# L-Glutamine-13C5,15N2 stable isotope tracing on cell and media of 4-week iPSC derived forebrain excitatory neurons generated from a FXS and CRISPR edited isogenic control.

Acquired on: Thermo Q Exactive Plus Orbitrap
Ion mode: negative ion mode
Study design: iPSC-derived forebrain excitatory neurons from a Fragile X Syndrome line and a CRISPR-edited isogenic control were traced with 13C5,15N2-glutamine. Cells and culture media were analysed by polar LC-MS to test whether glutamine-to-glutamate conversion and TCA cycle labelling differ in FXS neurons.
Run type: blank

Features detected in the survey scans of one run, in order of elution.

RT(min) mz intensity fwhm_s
12.66 229.085 7.6e4 3
12.66 244.084 7.2e4 13
12.66 220.083 7.1e4 3
12.66 257.116 6.9e4 3
12.66 218.104 6.7e4 6
12.66 223.073 6.7e4 3
12.66 222.078 6.7e4 4
12.66 239.105 6.5e4 4
12.66 271.095 6.5e4 4
12.66 269.116 6.4e4 4
12.66 201.089 6.3e4 6
12.66 245.079 5.9e4 5
12.66 267.100 5.9e4 6
12.66 253.084 5.9e4 4
12.66 231.089 5.8e4 4
12.69 283.074 6.9e4 26
12.71 117.074 7.3e4 104
12.78 126.055 3.9e5 48
12.78 160.062 1.1e5 19
12.78 191.093 1.0e5 19
12.78 126.904 6.0e4 51
12.81 136.051 6.0e5 10
12.81 198.078 2.9e5 19
12.81 216.089 2.2e5 19
12.81 184.062 2.1e5 19
12.81 150.030 1.5e5 13
12.81 158.035 1.3e5 17
12.81 200.094 1.3e5 19
12.81 108.038 1.3e5 17
12.81 169.051 1.2e5 19
12.81 117.020 1.1e5 12
12.81 94.003 1.1e5 10
12.81 135.067 1.1e5 19
12.81 149.035 1.0e5 19
12.81 174.078 1.0e5 19
12.81 211.073 1.0e5 12
12.81 132.019 1.0e5 17
12.81 165.077 9.6e4 19
12.81 135.030 9.5e4 7
12.81 162.078 9.2e4 17
